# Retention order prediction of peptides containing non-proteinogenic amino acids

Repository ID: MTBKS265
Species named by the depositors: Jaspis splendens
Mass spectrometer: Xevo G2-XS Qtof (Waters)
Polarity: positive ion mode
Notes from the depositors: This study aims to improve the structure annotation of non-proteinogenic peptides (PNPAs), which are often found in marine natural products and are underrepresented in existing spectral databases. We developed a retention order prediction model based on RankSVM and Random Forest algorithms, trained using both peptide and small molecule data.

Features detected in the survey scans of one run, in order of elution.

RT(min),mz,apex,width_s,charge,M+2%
3.61,141.958,5.7e2,2,-,-
3.63,130.965,4.0e2,1,-,-
3.63,89.505,3.0e2,1,-,-
3.64,221.086,2.8e2,3,-,-
3.64,113.963,3.6e2,2,-,-
3.67,186.968,2.9e2,2,-,-
3.67,145.927,2.5e2,3,-,-
3.67,130.968,3.4e2,2,-,-
3.68,128.951,4.0e2,1,-,-
3.69,113.963,3.5e2,1,-,-
3.69,96.967,2.4e2,1,-,-
3.70,128.948,2.3e2,4,-,-
3.70,96.962,4.3e2,1,-,-
3.71,221.086,3.0e2,1,-,-
3.71,130.968,2.7e2,1,-,-
3.71,116.115,2.4e2,1,-,-
3.72,130.961,2.4e2,1,-,-
3.72,145.926,2.5e2,1,-,-
3.73,141.962,4.3e2,1,-,-
3.73,96.964,4.1e2,1,-,-
3.73,113.961,3.0e2,1,-,-
3.74,130.966,2.6e2,2,-,-
3.74,145.929,3.0e2,1,-,-
3.75,221.084,2.9e2,2,-,-
3.76,141.954,2.9e2,1,-,-
3.76,186.966,2.4e2,1,-,-
3.76,221.080,2.4e2,1,-,-
3.77,186.954,5.5e2,2,-,-
3.77,102.090,2.3e2,1,-,-
3.77,113.964,3.2e2,1,-,-
3.78,130.963,3.2e2,1,-,-
3.78,158.002,2.7e2,1,-,-
3.79,186.958,4.1e2,2,-,-
3.79,145.927,2.9e2,2,-,-
3.81,99.514,2.4e2,0,-,-
3.83,153.126,2.4e2,1,-,-
3.83,130.968,2.7e2,2,-,-
3.83,128.946,2.5e2,1,-,-
3.84,158.002,2.6e2,1,-,-
3.85,141.958,4.3e2,2,-,-
3.85,128.950,2.8e2,1,-,-
3.85,141.956,4.4e2,1,-,-
3.85,130.966,5.1e2,1,-,-
3.85,96.961,5.0e2,1,-,-
3.86,113.963,4.4e2,2,-,-
3.86,96.965,2.4e2,1,-,-
3.86,89.507,2.8e2,1,-,-
3.87,102.089,2.3e2,2,-,-
3.87,186.961,5.1e2,1,-,-
3.87,128.953,3.6e2,1,-,-
3.87,130.963,2.8e2,1,-,-
3.87,158.006,2.5e2,1,-,-
3.88,145.931,3.3e2,1,-,-
3.88,221.083,3.1e2,1,-,-
3.88,141.961,4.6e2,1,-,-
3.89,186.955,3.8e2,2,-,-
3.90,96.960,4.5e2,3,-,-
3.91,128.949,2.3e2,2,-,-
3.91,90.506,2.3e2,1,-,-
3.91,186.958,5.4e2,1,-,-
3.91,102.090,3.4e2,1,-,-
3.91,130.967,5.5e2,1,-,-
3.92,89.508,3.4e2,0,-,-
3.92,141.959,3.2e2,3,-,-
3.92,96.961,4.2e2,1,-,-
3.92,113.967,2.7e2,2,-,-
3.92,141.094,2.6e2,1,-,-
3.93,116.109,2.7e2,1,-,-
3.94,141.962,4.4e2,1,-,-
3.95,128.953,3.2e2,1,-,-
3.97,89.507,2.6e2,1,-,-
3.97,130.965,3.0e2,1,-,-
3.98,145.930,2.6e2,2,-,-
3.98,141.958,3.8e2,3,-,-
3.98,116.105,2.4e2,3,-,-
3.98,186.958,5.5e2,1,-,-
3.99,96.961,4.9e2,3,-,-
4.00,158.009,2.4e2,1,-,-
4.00,128.950,2.5e2,1,-,-
4.00,96.959,4.0e2,1,-,-
4.00,130.969,3.5e2,1,-,-
4.01,141.958,4.9e2,3,-,-
4.02,102.090,2.7e2,1,-,-
4.04,102.093,2.3e2,1,-,-
4.04,116.114,3.4e2,1,-,-
4.04,128.951,3.0e2,3,-,-
4.05,113.960,2.9e2,1,-,-
4.06,186.958,5.1e2,1,-,-
4.06,221.083,3.0e2,1,-,-
4.06,113.964,2.5e2,2,-,-
4.06,130.964,2.3e2,1,-,-
4.06,96.961,6.1e2,3,-,-
4.06,128.948,3.0e2,1,-,-
4.07,130.967,3.5e2,2,-,-
4.07,96.963,4.1e2,1,-,-
4.08,113.965,4.1e2,1,-,-
4.09,138.976,2.6e2,0,-,-
4.09,116.111,2.6e2,1,-,-
4.09,221.085,3.8e2,1,-,-
4.09,141.954,2.6e2,1,-,-
